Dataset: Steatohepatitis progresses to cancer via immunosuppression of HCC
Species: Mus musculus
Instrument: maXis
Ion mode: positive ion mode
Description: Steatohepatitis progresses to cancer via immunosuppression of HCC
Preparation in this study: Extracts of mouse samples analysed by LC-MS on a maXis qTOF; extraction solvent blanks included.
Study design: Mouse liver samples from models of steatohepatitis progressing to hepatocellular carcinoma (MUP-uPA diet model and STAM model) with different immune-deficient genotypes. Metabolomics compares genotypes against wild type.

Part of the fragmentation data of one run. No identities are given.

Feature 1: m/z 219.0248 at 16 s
82.9472 4,
84.9596 14,
95.0613 6,
116.1273 3,
149.0127 5,
149.9921 20,
159.0175 7,
159.0551 3,
172.0249 4,
174.0263 7,
197.9989 4,
203.0516 7,
212.9925 5,
219.0251 100

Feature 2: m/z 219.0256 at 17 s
86.0958 44,
102.0563 53,
130.0516 43,
140.0699 46,
147.1111 44,
148.0610 46,
157.0716 43,
158.0889 69,
175.0913 69,
175.1184 100,
191.0432 43,
195.0158 51,
200.1070 73,
201.1219 63

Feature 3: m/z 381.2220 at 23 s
126.0526 25,
138.0525 42,
144.0630 44,
150.0537 15,
186.0764 47,
203.1007 13,
204.0836 86,
231.0819 23,
244.0753 13,
250.1249 100,
251.1260 29,
305.0647 13,
331.2172 26,
379.1589 15

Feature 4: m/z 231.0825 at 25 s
86.0980 18,
114.9626 9,
123.0002 7,
128.1087 9,
132.1006 10,
136.0552 9,
158.0238 8,
170.0289 6,
190.1004 6,
198.0152 7,
206.9996 8,
213.0677 7,
213.1202 7,
231.0809 100

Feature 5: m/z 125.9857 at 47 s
84.9606 100,
96.0439 7,
120.9817 8

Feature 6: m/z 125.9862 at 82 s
84.9598 100,
88.9931 5,
96.0775 7,
102.9715 11

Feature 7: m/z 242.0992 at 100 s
98.0615 7,
123.0531 6,
123.0789 6,
127.0488 16,
150.0890 5,
177.0939 7,
195.0236 6,
201.0546 6,
209.1006 8,
220.1234 5,
223.1082 7,
225.1541 6,
227.1444 8,
242.0975 100

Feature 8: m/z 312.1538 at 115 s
116.0716 44,
138.0913 12,
141.1008 59,
169.0945 34,
169.1307 11,
171.0886 11,
197.1301 25,
215.1377 100,
223.0766 12,
233.9124 15,
247.2365 12,
265.2495 16,
310.1268 14,
312.1534 60

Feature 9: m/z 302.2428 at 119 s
86.0936 15,
107.0491 19,
116.0719 19,
116.1093 17,
133.1282 23,
142.1177 20,
169.1003 20,
173.0945 24,
187.1508 15,
229.1532 28,
239.1125 15,
285.1842 22,
300.1916 26,
302.2442 100

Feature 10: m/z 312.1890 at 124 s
83.0859 70,
84.0798 62,
86.0976 61,
110.0708 57,
120.0753 71,
129.0988 74,
164.0679 83,
183.0758 75,
195.1116 55,
215.1325 61,
244.0076 65,
266.1863 100,
308.1503 67,
310.6815 58

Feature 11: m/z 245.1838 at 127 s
85.0296 20,
86.0977 100,
87.1006 12,
127.0891 13,
132.1021 24,
145.0971 12,
187.0934 29,
196.1186 15,
206.1008 16,
206.1330 12,
224.0700 20,
226.0755 14,
228.1541 16,
245.1874 91

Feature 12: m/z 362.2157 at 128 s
116.0672 10,
117.0358 26,
123.0480 19,
132.1056 13,
137.0632 11,
165.0894 13,
229.1114 14,
239.1255 12,
245.1303 33,
267.1259 12,
342.1632 13,
345.1120 14,
360.1985 34,
362.2134 100

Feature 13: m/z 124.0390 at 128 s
123.0497 19,
123.0981 8,
124.0385 100,
124.0852 17

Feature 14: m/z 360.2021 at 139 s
132.1004 62,
213.1657 50,
221.1220 73,
229.1156 87,
244.1653 46,
245.1012 46,
245.1238 66,
247.1104 56,
249.1250 100,
261.1443 52,
335.0281 44,
340.2109 59,
346.2251 53,
358.1723 46

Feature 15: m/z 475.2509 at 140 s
116.0729 63,
136.0775 100,
147.0396 41,
197.1253 86,
215.1393 36,
233.1484 49,
247.0991 49,
247.1155 44,
279.1300 52,
360.1933 44,
362.2137 45,
473.1964 55,
473.2410 91,
473.2857 39

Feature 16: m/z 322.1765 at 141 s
113.0594 55,
122.0577 57,
151.1252 66,
163.1138 44,
166.0851 43,
191.0845 39,
192.0980 42,
227.1418 77,
280.1479 40,
285.1820 100,
294.1794 67,
305.2130 47,
306.1649 49,
320.1537 75

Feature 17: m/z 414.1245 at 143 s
86.0987 14,
120.0134 15,
201.1205 13,
204.1025 14,
211.1281 15,
216.1194 15,
229.1581 18,
371.0646 14,
396.1120 14,
397.0974 30,
412.1474 16,
412.1932 13,
412.2394 12,
414.1221 100

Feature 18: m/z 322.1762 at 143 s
86.0985 30,
116.0705 43,
120.0784 24,
129.1004 43,
143.1183 24,
157.0961 37,
166.0827 44,
183.1181 25,
226.1439 31,
303.1924 26,
305.2117 30,
320.1018 28,
320.1919 21,
322.1797 100

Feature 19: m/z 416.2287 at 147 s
123.1155 20,
133.0842 10,
133.1024 8,
137.0468 8,
163.0450 8,
187.0671 8,
199.1432 8,
211.1298 9,
215.1358 13,
216.1227 43,
217.1410 7,
219.1378 8,
414.1208 17,
416.2295 100

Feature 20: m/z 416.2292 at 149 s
115.0423 6,
123.1187 12,
145.0482 7,
159.0643 10,
191.0697 7,
202.1056 25,
214.1205 8,
215.1440 10,
216.1217 57,
218.0794 6,
243.1368 7,
256.0695 6,
397.0871 9,
416.2270 100

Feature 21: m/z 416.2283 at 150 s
86.0978 10,
111.0762 10,
116.0693 9,
159.9988 8,
201.0867 10,
202.1072 31,
215.1380 12,
216.1215 37,
217.1274 10,
277.0745 8,
284.1887 9,
414.1353 10,
414.1924 9,
416.2245 100

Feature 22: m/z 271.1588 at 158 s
83.0457 66,
106.0485 66,
140.0669 71,
165.0233 87,
168.0519 74,
171.0529 76,
175.1220 76,
213.9718 68,
227.1318 92,
229.1611 84,
236.1378 84,
237.1131 68,
240.1262 100,
253.1486 76

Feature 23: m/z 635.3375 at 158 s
183.1447 12,
186.1727 11,
211.1048 16,
217.1149 32,
247.1462 10,
307.1050 9,
314.1680 100,
315.1706 15,
363.6782 9,
419.2302 13,
420.2297 10,
427.2495 10,
472.2467 11,
635.3458 68

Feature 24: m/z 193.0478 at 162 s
123.0086 9,
133.0294 18,
133.0639 8,
139.0382 6,
150.9693 8,
158.0971 9,
169.9724 9,
172.0282 9,
173.9887 10,
178.0253 16,
178.1091 13,
181.0796 8,
193.0485 100

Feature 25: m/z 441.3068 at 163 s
86.0975 9,
114.0902 7,
116.0711 7,
185.1615 20,
195.1481 18,
213.1273 13,
229.1516 17,
230.1140 18,
294.2203 7,
298.2478 8,
326.2406 16,
327.2473 7,
439.2012 7,
441.3089 100

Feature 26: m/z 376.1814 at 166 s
86.0971 6,
116.0720 7,
135.1171 5,
170.1009 6,
221.1279 6,
233.1275 6,
243.1310 13,
263.1334 6,
267.1353 7,
279.1271 9,
281.1448 6,
341.1934 5,
374.1665 13,
376.1819 100

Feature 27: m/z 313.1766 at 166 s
86.0979 21,
119.9309 16,
120.0790 76,
167.0816 17,
169.0990 15,
207.1143 20,
219.1163 23,
249.1643 15,
252.1554 16,
268.1318 17,
280.1269 19,
297.1079 17,
298.1233 18,
313.1779 100

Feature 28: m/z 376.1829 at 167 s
86.0986 6,
163.1112 4,
193.0944 5,
199.1779 4,
202.1160 5,
219.0795 4,
233.1368 6,
250.1545 4,
263.1467 4,
279.1289 14,
281.9419 4,
335.1559 4,
374.1569 4,
376.1804 100

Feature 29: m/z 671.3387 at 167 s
101.0723 13,
136.0771 19,
166.0885 12,
181.0961 10,
213.1586 11,
225.1096 12,
230.1086 17,
249.1580 38,
277.1523 23,
377.1815 20,
378.1803 13,
405.2029 24,
668.3259 12,
671.3394 100

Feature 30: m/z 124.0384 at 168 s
93.0321 8,
124.0387 100

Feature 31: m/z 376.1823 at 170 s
86.0970 20,
130.0870 10,
131.0851 12,
133.0333 17,
137.0160 10,
197.0498 11,
202.1124 11,
216.1178 15,
221.1153 10,
263.1281 9,
264.1163 12,
264.1427 10,
279.1326 17,
376.1809 100

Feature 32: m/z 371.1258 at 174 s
148.0751 18,
166.0849 100,
167.0897 9,
228.0272 7,
229.1552 4,
273.1594 10,
288.2046 5,
291.1185 4,
291.1679 78,
292.1713 9,
356.1250 4,
369.1890 6,
369.2232 6,
371.1235 12

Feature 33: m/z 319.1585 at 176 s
86.0963 55,
137.0611 55,
159.0788 72,
175.0795 73,
177.0861 45,
180.1139 51,
187.1090 57,
222.1142 65,
223.1113 52,
283.1309 100,
286.1448 61,
301.1124 72,
301.1537 71,
302.1465 78

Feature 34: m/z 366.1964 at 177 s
86.0986 19,
116.1066 19,
140.0698 17,
163.0735 15,
166.0823 29,
173.1291 66,
201.1209 100,
235.1099 16,
254.1635 17,
292.1879 14,
312.1277 15,
347.1902 18,
364.1816 38,
364.2560 92

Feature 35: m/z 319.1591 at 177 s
107.0472 17,
126.0208 13,
144.0132 11,
149.0625 12,
159.0799 16,
187.0699 10,
222.1103 35,
223.1063 12,
283.1301 32,
291.1724 10,
301.1609 25,
303.1980 13,
317.1917 13,
319.1631 100

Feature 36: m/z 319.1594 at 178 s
109.0975 7,
133.0628 18,
176.0778 7,
196.1294 8,
200.1163 9,
204.0964 14,
222.1039 17,
227.0823 8,
264.1865 11,
283.1299 8,
301.1222 8,
301.1570 8,
303.1978 8,
319.1604 100

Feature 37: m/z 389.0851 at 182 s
119.0500 9,
149.0214 23,
164.0444 9,
179.0356 16,
209.0478 21,
213.1318 12,
273.1192 20,
359.0791 14,
370.2217 9,
371.1322 13,
372.1564 10,
387.1871 15,
387.2417 12,
389.0826 100

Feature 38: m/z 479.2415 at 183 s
137.0408 6,
175.1129 10,
176.1155 8,
193.1194 11,
209.0740 9,
263.1330 9,
269.1913 7,
354.2322 26,
355.2257 7,
366.0235 7,
455.1516 8,
459.1760 7,
461.2250 8,
479.2390 100

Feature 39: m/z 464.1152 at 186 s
86.0978 27,
136.0816 22,
167.0942 14,
187.0564 14,
218.0462 34,
236.0586 31,
245.8237 15,
254.0694 46,
272.0819 14,
341.1065 17,
359.1228 60,
377.1366 98,
441.1001 100,
442.1204 14

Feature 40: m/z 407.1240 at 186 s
116.0665 18,
138.0907 11,
146.0567 14,
150.0346 11,
202.0847 48,
203.0731 11,
203.0881 11,
209.0483 11,
273.1232 16,
291.1962 13,
325.1526 100,
326.1553 33,
357.2557 11,
388.1952 24

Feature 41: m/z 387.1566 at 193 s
180.1009 100,
181.1019 9,
303.1677 30,
305.1826 18,
385.1285 7

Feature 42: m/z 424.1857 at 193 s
123.0469 19,
124.0749 13,
153.0604 12,
161.1153 14,
180.1010 100,
219.1022 13,
233.1494 15,
240.1046 13,
243.1242 13,
280.1303 16,
291.1918 15,
303.1665 83,
304.1324 21,
424.1881 46

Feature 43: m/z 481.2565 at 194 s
122.0282 3,
126.0202 5,
137.0559 3,
149.1333 3,
180.1006 3,
231.1551 5,
302.1319 3,
315.1750 3,
320.1491 4,
355.2580 3,
356.2436 11,
365.1418 2,
377.1250 2,
481.2543 100

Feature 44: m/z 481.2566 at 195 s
126.0202 11,
132.1003 3,
180.1003 3,
213.1486 3,
231.1588 9,
287.2018 3,
297.1682 4,
302.1391 3,
303.1423 4,
356.2401 20,
357.2515 4,
359.1048 3,
479.2121 3,
481.2565 100

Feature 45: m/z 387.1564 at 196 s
121.0889 4,
124.0752 4,
138.0894 4,
180.1008 100,
181.1020 14,
303.1666 10,
305.1845 16,
306.1865 7,
373.0868 4

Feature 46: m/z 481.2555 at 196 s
85.0299 11,
126.0261 11,
167.1395 6,
174.1003 6,
203.1236 8,
231.1580 15,
269.1755 7,
315.1875 9,
320.1572 11,
323.1801 7,
355.2557 7,
356.2458 27,
479.2639 13,
481.2538 100

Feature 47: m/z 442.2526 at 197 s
86.0981 48,
116.0722 75,
183.1467 29,
200.1265 98,
211.1453 18,
212.1487 30,
215.1370 86,
228.1212 100,
229.1354 30,
327.1881 95,
328.1975 41,
329.2509 15,
440.2037 16,
440.2990 31

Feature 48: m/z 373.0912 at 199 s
86.0969 6,
123.0438 7,
137.0584 7,
147.0415 7,
162.0686 11,
165.0176 8,
179.0364 8,
207.0310 19,
209.0381 10,
323.0546 15,
343.0841 18,
355.0759 13,
371.1844 26,
373.0895 100

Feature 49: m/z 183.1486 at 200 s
97.9678 4,
113.9671 10,
131.9761 5,
153.0192 5,
156.1368 80,
157.1385 14,
158.9799 4,
159.9657 19,
160.0507 8,
177.9684 5,
177.9835 5,
183.1462 100

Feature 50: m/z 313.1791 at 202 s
86.0969 16,
168.0936 13,
193.1001 20,
195.1104 15,
196.1254 17,
211.1193 13,
219.1183 14,
249.1613 18,
253.1578 15,
265.2513 13,
267.1701 16,
281.1589 14,
311.1532 27,
313.1775 100

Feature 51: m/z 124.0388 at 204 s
123.0534 19,
123.1083 11,
124.0394 100,
124.0890 9

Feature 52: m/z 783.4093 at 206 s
127.0856 13,
217.1267 29,
227.1033 15,
233.1357 10,
244.1277 32,
245.1291 22,
337.2233 20,
339.1433 12,
351.1050 11,
364.1840 15,
403.1000 12,
406.1670 10,
652.8456 14,
783.4183 100

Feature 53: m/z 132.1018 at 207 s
86.0968 81,
118.9813 8,
121.0040 13,
122.0197 16,
132.1028 100

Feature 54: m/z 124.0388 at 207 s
80.0489 14,
124.0379 100

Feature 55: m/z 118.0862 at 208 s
76.9320 5,
107.5122 11,
118.0871 100

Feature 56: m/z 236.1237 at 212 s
112.1203 10,
116.0038 10,
131.0879 9,
177.1234 18,
192.0184 9,
200.0133 12,
208.0347 12,
211.0733 11,
214.0971 17,
218.9677 11,
219.1380 11,
221.0938 14,
231.9287 9,
236.1239 100

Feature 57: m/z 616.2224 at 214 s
126.0234 9,
148.0048 29,
393.2377 21,
411.2472 22,
462.2669 30,
480.2725 12,
498.2879 11,
500.2426 11,
518.2558 32,
520.2678 12,
536.2646 100,
537.2736 25,
596.2808 8,
616.2167 18

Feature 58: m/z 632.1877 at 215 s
411.2539 9,
500.2142 21,
502.2737 14,
518.2247 12,
520.2744 10,
534.2195 100,
535.2195 35,
536.1719 7,
536.2337 89,
537.2408 22,
552.2273 37,
554.2321 9,
616.2303 7,
632.1893 8

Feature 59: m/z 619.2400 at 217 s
148.0034 35,
395.2553 23,
411.2494 8,
484.2474 19,
485.2520 9,
502.2582 21,
503.2658 9,
520.2698 100,
521.2704 30,
522.2722 11,
536.2784 12,
537.2624 11,
538.2761 23,
539.2764 8

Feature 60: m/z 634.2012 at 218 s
500.2181 11,
518.2256 12,
534.2223 9,
536.2357 100,
537.2378 29,
538.2346 10,
539.2389 5,
554.2434 8

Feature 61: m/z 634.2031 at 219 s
500.2154 13,
501.2152 4,
518.2228 11,
534.2252 6,
536.2338 100,
537.2390 27,
538.2383 9,
554.2440 9

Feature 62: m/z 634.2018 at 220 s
500.2148 15,
501.2137 5,
518.2233 9,
536.2355 100,
537.2385 26,
538.2388 8,
554.2497 8

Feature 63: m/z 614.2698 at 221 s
148.0035 13,
337.2527 27,
462.2666 100,
463.2682 28,
480.2719 30,
484.2459 13,
498.2870 79,
499.2895 17,
502.2598 16,
516.2983 29,
520.2670 59,
533.3268 40,
536.2328 13,
596.2474 15

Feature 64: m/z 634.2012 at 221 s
500.2120 9,
501.2089 5,
518.2231 12,
520.2656 5,
536.2360 100,
537.2349 30,
538.2319 9,
554.2471 11

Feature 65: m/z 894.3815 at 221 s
126.0232 7,
208.0621 7,
227.1430 6,
319.2383 9,
337.2516 26,
462.2669 100,
463.2703 36,
464.2635 10,
480.2776 41,
481.2794 13,
498.2857 61,
499.2896 14,
516.2960 9,
596.2545 9

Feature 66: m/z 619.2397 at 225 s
148.0023 26,
337.2558 6,
395.2551 19,
396.2531 6,
462.2597 5,
484.2469 37,
485.2501 13,
502.2576 36,
520.2711 100,
521.2717 29,
522.2710 6,
538.2788 20,
539.2822 8,
619.2334 6

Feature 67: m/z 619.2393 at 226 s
148.0042 29,
337.2508 9,
395.2531 21,
484.2457 33,
500.2146 8,
502.2584 35,
503.2592 11,
520.2694 100,
521.2706 19,
522.2653 7,
536.2380 8,
538.2794 22,
539.2853 6,
540.2816 6

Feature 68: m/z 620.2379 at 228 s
148.0030 32,
395.2537 20,
396.2625 9,
484.2454 32,
485.2603 11,
502.2593 35,
503.2623 18,
520.2675 100,
521.2714 25,
522.2698 11,
538.2801 24,
539.2799 7,
618.2359 23,
620.2448 9

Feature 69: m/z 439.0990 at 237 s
90.0581 4,
177.0552 5,
210.1515 4,
211.0680 4,
215.1371 31,
268.1699 5,
351.2468 5,
369.2528 5,
373.1328 4,
383.7859 4,
421.1783 6,
437.2053 4,
437.2545 5,
439.0978 100

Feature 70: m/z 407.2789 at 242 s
95.0846 25,
147.1154 23,
157.0997 15,
173.1342 15,
179.1044 17,
199.1451 16,
253.2001 26,
335.2194 16,
353.2461 45,
354.2473 15,
371.2581 29,
372.2664 15,
388.1035 16,
389.2679 100

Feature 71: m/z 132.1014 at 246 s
86.0964 32,
87.1021 8,
90.9442 6,
113.9639 14,
132.1027 100

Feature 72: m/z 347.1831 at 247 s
159.0798 30,
161.0559 17,
161.0920 13,
171.0795 14,
201.0906 77,
202.0931 19,
213.0890 19,
219.1005 13,
227.1043 38,
265.1583 14,
277.2117 12,
329.1741 100,
330.1758 25,
347.1800 72

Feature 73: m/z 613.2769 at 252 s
148.0010 23,
159.1174 15,
313.0780 16,
337.2489 24,
462.2648 100,
463.2665 30,
464.2689 26,
484.2446 18,
498.2944 45,
516.2927 22,
520.2673 32,
533.3112 22,
611.3176 40,
613.2806 41

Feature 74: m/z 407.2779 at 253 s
131.0837 21,
133.1005 19,
196.1374 34,
197.1302 34,
295.2031 20,
353.2455 100,
354.2458 24,
369.2395 48,
371.2587 92,
372.2559 31,
387.2489 37,
389.2642 82,
405.2609 21,
407.2810 55

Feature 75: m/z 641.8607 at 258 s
130.0658 21,
159.0896 33,
256.1363 20,
297.1558 21,
384.1899 27,
415.1022 19,
526.7781 50,
527.2844 24,
542.2604 28,
576.3073 100,
576.8168 53,
610.3466 23,
627.3829 15,
639.0355 16

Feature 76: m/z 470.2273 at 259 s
147.1180 7,
173.1298 8,
213.1297 5,
333.1764 5,
345.1431 100,
346.1461 16,
347.2690 6,
367.1744 7,
391.1935 6,
423.3183 10,
449.2549 6,
453.2325 9,
454.2154 6,
468.2692 8

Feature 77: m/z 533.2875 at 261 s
265.1838 10,
283.0909 9,
296.1402 11,
310.0832 9,
337.2548 20,
408.2722 11,
455.2961 10,
470.3238 11,
515.2890 11,
518.2261 11,
530.2772 10,
531.1833 13,
531.3558 9,
533.2866 100

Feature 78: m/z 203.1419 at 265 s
79.0537 11,
111.0783 10,
114.9686 11,
115.0520 9,
141.0701 9,
145.0965 10,
147.1206 11,
155.0870 10,
163.1081 11,
174.1029 19,
179.0231 9,
185.1301 18,
187.1532 9,
203.1393 100

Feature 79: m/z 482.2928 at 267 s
126.0221 24,
164.0717 15,
175.1490 17,
199.1465 15,
253.1930 27,
271.1436 26,
331.1604 18,
339.2619 17,
359.1591 42,
363.2586 15,
369.2337 16,
462.2722 27,
464.2814 100,
465.2872 21

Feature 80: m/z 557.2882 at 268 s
126.0200 5,
137.0603 9,
148.0034 11,
206.0850 5,
289.1420 9,
373.1972 12,
428.2155 6,
432.2727 8,
498.2154 8,
500.2159 10,
536.2354 8,
554.2491 36,
555.2502 15,
557.2845 100

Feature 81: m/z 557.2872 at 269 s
144.1075 6,
148.0033 17,
167.0698 6,
289.1399 11,
373.1962 11,
432.2760 9,
498.2134 10,
500.2097 13,
521.3434 9,
537.2433 10,
538.2762 8,
554.2448 61,
555.2374 15,
557.2861 100

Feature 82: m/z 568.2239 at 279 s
393.2095 25,
394.2092 8,
411.2200 57,
412.2232 7,
429.2295 29,
447.2399 24,
465.2521 16,
509.1869 11,
527.1957 65,
528.2006 21,
543.1998 6,
545.2089 100,
546.2126 20,
547.2180 7

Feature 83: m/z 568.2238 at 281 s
393.2055 11,
411.2180 49,
412.2220 14,
429.2316 31,
430.2349 8,
447.2406 32,
448.2399 8,
465.2510 7,
509.1878 9,
527.1973 54,
528.2031 14,
545.2065 100,
546.2093 15,
547.2109 9

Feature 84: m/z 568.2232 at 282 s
393.2086 14,
411.2189 49,
412.2179 15,
429.2314 28,
430.2325 11,
447.2384 22,
448.2442 7,
465.2538 8,
509.1848 10,
527.1969 55,
528.1994 12,
545.2089 100,
546.2114 15,
547.2090 10

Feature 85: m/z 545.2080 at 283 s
147.1210 8,
355.2599 19,
373.2706 13,
393.2066 16,
409.1849 8,
411.2231 14,
429.2078 13,
429.2983 24,
447.2429 13,
478.2255 9,
527.1985 23,
542.2604 9,
543.2978 13,
545.2051 100

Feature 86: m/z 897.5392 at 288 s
355.2607 67,
356.2644 13,
373.2716 100,
374.2738 25,
391.2826 9,
799.5706 22,
800.5794 12

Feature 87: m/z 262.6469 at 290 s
173.1222 27,
177.0767 31,
182.0978 41,
183.0848 53,
185.1096 29,
190.0977 38,
208.0365 28,
211.1265 38,
221.1159 36,
224.1238 46,
233.1277 79,
242.1353 100,
251.1336 58,
255.2268 31

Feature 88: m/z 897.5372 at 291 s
355.2632 62,
356.2670 15,
373.2725 100,
374.2740 21,
391.2847 11,
781.5569 5,
799.5701 26,
800.5776 9,
897.5449 6

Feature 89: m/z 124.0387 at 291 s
80.0481 7,
124.0385 100

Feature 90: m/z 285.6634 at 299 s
191.1038 14,
203.0999 12,
206.1123 20,
215.1180 54,
224.1247 99,
233.1299 38,
242.1367 36,
243.1326 14,
245.1416 19,
251.1375 31,
254.1325 15,
260.1422 35,
263.1469 22,
272.1549 100

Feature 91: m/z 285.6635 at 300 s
81.0730 14,
161.0594 19,
171.1183 16,
196.1023 16,
215.1182 30,
216.1243 16,
224.1230 49,
233.1259 52,
242.1337 34,
251.1402 77,
260.1405 100,
263.1497 27,
272.1488 28,
274.1573 19
